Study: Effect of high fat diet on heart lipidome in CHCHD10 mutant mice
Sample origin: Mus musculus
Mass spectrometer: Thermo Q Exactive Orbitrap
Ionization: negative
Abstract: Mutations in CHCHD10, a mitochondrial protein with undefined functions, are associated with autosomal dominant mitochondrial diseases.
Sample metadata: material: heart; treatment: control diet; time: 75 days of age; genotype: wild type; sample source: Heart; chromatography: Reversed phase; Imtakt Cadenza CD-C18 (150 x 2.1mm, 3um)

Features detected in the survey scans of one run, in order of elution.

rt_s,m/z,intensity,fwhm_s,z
1127,1466.0582,1.5e5,5,1
1127,727.5490,1.4e5,7,-
1127,762.5093,1.0e5,7,-
1127,634.8819,9.1e4,5,-
1127,687.5437,8.6e4,8,-
1127,379.2685,7.8e4,11,-
1128,1542.0851,4.7e5,17,1
1128,780.5495,3.3e5,10,1
1128,853.6472,1.7e5,8,-
1128,473.2824,1.1e5,8,-
1128,602.8910,8.6e4,5,-
1130,896.5962,1.5e5,5,-
1130,221.1542,4.4e4,8,-
1131,1526.1154,4.4e5,14,-
1131,864.5157,2.5e5,11,-
1131,1183.7204,2.5e5,13,-
1131,1586.1467,1.6e5,11,-
1132,1556.0639,6.1e5,11,1
1132,771.5530,3.1e5,10,-
1132,953.6225,2.5e5,16,-
1132,1492.0741,1.9e5,13,-
1133,767.0901,6.3e5,10,2
1133,765.9700,5.8e5,11,-
1133,896.4978,4.7e5,15,-
1133,1511.0842,4.3e5,8,1
1133,953.4740,2.2e5,15,-
1133,216.2114,1.5e5,13,-
1133,1573.1092,1.2e5,6,-
1134,1527.1195,4.4e5,16,-
1134,303.2326,2.3e5,9,-
1134,215.4679,8.5e4,11,-
1134,215.4636,7.6e4,10,-
1134,220.4055,5.9e4,10,-
1135,1544.0966,2.7e5,15,-
1135,216.2168,2.2e5,10,-
1136,766.9769,2.7e5,11,-
1136,897.4984,2.3e5,15,-
1138,777.6099,6.4e5,14,1
1138,807.5853,1.8e5,6,-
1138,205.1547,7.6e4,9,-
1139,850.5008,5.4e5,15,1
1139,796.5857,4.0e5,10,1
1139,915.5985,3.5e5,8,1
1139,830.5447,3.2e5,13,-
1139,1540.1305,2.6e5,8,1
1139,926.6039,1.6e5,8,-
1139,220.1547,1.5e5,10,-
1139,954.6254,1.1e5,15,-
1139,214.1547,7.5e4,10,-
1140,897.5955,5.8e5,17,1
1140,834.6017,5.5e5,13,-
1141,846.5765,5.5e5,14,1
1141,873.6003,4.7e5,10,1
1141,1512.1559,2.1e5,5,-
1141,772.5927,1.4e5,5,-
1141,1266.9845,1.1e5,5,-
1141,699.5177,1.0e5,8,-
1142,860.5436,3.0e5,11,1
1142,902.5127,1.5e5,5,-
1142,821.6394,1.5e5,7,-
1142,852.5145,1.3e5,9,-
1142,940.5688,1.3e5,5,-
1142,906.5859,7.1e4,7,-
1143,858.5277,4.8e5,8,-
1143,1584.9343,2.4e5,11,1
1143,726.5400,1.6e5,5,-
1143,729.5885,1.4e5,5,-
1143,885.5484,1.1e5,25,-
1145,761.5322,8.9e4,7,-
1146,894.6223,5.7e5,10,1
1146,1555.1517,5.3e5,6,1
1146,771.5700,2.4e5,9,-
1146,1532.0654,1.3e5,3,-
1146,828.5750,1.3e5,6,-
1146,815.5994,1.0e5,6,-
1146,873.6712,1.0e5,5,-
1146,1563.1481,8.7e4,13,-
1147,742.5942,4.1e5,5,-
1147,864.5766,3.3e5,11,1
1147,826.4996,2.3e5,8,1
1148,1280.0520,1.6e5,6,1
1148,742.0035,1.5e5,8,-
1149,1558.9199,1.6e5,6,1
1149,1260.7510,1.2e5,14,-
1150,1494.0896,6.1e5,8,1
1150,572.4823,6.1e5,9,1
1150,1586.1518,4.2e5,10,1
1150,536.5027,4.0e5,8,1
1150,567.5108,3.3e5,7,1
1150,1560.1347,3.1e5,9,1
1150,1540.0733,2.6e5,9,1
1150,773.9938,2.6e5,13,-
1150,215.0099,2.5e5,339,-
1150,1548.0980,2.4e5,10,1
1150,776.1228,2.2e5,13,-
1150,1525.0890,6.6e4,11,-
1150,327.2328,4.5e4,13,-
1151,650.4980,5.2e5,11,1
1151,1580.1015,5.1e5,7,1
1151,1312.0556,4.9e5,8,1
